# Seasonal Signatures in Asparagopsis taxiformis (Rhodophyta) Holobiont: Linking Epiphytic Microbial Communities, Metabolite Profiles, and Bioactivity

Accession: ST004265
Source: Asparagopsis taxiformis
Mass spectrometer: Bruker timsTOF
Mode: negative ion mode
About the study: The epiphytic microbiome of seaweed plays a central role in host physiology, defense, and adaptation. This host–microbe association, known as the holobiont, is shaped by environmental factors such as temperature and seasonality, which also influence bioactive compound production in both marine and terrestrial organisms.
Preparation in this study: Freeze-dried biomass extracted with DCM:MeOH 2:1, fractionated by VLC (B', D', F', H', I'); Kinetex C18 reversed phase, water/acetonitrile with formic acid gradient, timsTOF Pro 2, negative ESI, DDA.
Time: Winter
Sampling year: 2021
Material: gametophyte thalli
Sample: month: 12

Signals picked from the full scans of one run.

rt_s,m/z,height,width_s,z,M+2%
560,401.2916,3.8e4,8,1,-
560,577.4148,2.3e4,13,1,11
560,408.2680,2.2e4,69,-,-
560,637.5424,1.2e4,8,1,-
560,399.3234,7.4e3,8,-,-
560,572.4369,6.1e3,11,-,-
560,845.3927,4.8e3,8,-,-
560,391.2625,4.7e3,9,-,-
562,691.4831,3.1e4,13,1,15
562,574.4511,9.4e3,8,1,-
562,547.4353,5.2e3,32,1,-
563,307.2649,1.1e5,8,1,-
563,589.4151,3.7e4,8,1,-
563,413.3391,2.9e4,8,1,-
563,789.4831,2.6e4,8,1,19
563,467.2871,2.2e4,61,1,-
563,427.3543,1.2e4,6,-,-
563,525.3803,9.0e3,9,-,-
563,677.2892,7.2e3,6,-,-
565,839.4987,4.1e5,7,1,17
565,618.4421,9.8e3,7,1,-
565,596.4360,9.4e3,7,-,-
565,751.4679,8.9e3,7,-,-
565,457.3330,6.2e3,7,-,-
565,843.4972,5.8e3,9,-,-
567,269.2490,1.0e6,9,1,2
569,453.2714,2.2e4,36,1,12
569,599.5444,1.6e4,9,1,-
569,667.4439,9.0e3,9,-,-
569,653.4284,8.2e3,11,-,-
569,561.4204,7.2e3,9,-,-
569,317.2493,6.5e3,11,-,-
569,607.4226,4.9e3,11,-,-
571,479.3747,4.3e4,7,1,-
571,547.4043,1.9e4,6,1,-
571,1001.3714,1.2e4,9,1,48
571,369.3377,1.1e4,13,-,-
571,598.4521,7.8e3,7,-,-
571,815.4998,6.9e3,7,1,-
571,559.4043,5.9e3,9,-,-
573,591.4305,5.3e4,9,1,11
573,305.2491,3.7e4,7,1,-
573,513.3800,2.1e4,7,1,-
573,611.4323,4.9e3,7,-,-
575,765.4827,1.1e6,7,1,14
575,242.1766,2.4e4,11,1,-
575,667.4640,5.2e3,6,-,-
577,603.4303,3.1e4,7,1,-
577,658.2779,2.3e4,11,1,-
577,507.3697,1.1e4,15,1,-
577,672.2933,7.8e3,13,1,-
577,417.3392,5.3e3,15,-,-
578,791.4982,1.9e5,6,1,16
578,841.5127,3.1e4,9,1,19
578,575.4347,2.1e4,7,1,11
578,715.4584,8.9e3,16,1,28
580,573.4200,1.8e4,7,1,-
580,157.1236,1.6e4,15,-,-
580,719.5131,9.9e3,13,1,16
580,395.3169,9.2e3,7,-,-
580,953.3719,7.9e3,7,-,-
582,561.4199,2.9e4,9,1,13
582,600.4674,7.5e3,9,1,-
584,295.2646,1.5e5,13,1,-
584,651.4477,5.6e3,7,-,-
586,523.3997,1.8e4,7,1,-
586,605.4455,7.1e3,11,1,-
586,867.5306,6.6e3,7,-,-
587,779.4988,1.4e4,7,-,-
587,616.4619,1.2e4,9,-,-
587,513.3792,1.1e4,7,-,-
587,459.3468,7.8e3,11,-,-
587,429.3370,6.2e3,7,-,-
587,493.3896,5.8e3,7,-,-
589,369.3013,1.4e6,7,1,3
589,459.3275,9.3e3,14,1,-
589,699.5961,8.3e3,7,1,-
591,575.4353,1.0e5,7,1,11
591,527.3955,1.4e4,12,-,-
593,339.3271,1.4e4,11,1,-
593,587.4356,7.0e3,7,-,-
595,700.3245,6.7e4,15,1,6
595,658.2776,3.4e4,11,1,-
595,312.2912,1.7e4,22,1,-
595,672.2931,1.4e4,11,1,-
595,417.3232,7.0e3,13,-,-
595,476.2762,4.8e3,16,1,-
595,496.2823,4.7e3,15,-,-
597,283.2645,1.2e7,7,1,2
597,686.3087,2.1e5,15,1,6
597,613.5598,1.5e5,9,1,12
597,479.3744,4.6e4,19,1,7
597,757.6561,2.3e4,9,1,21
597,283.5131,1.9e4,6,-,-
597,283.7690,1.9e4,6,-,-
597,924.5737,1.8e4,6,-,-
597,283.5420,1.5e4,6,-,-
597,283.7586,1.3e4,6,-,-
597,676.2791,1.2e4,11,1,30
597,516.2882,1.2e4,16,1,-
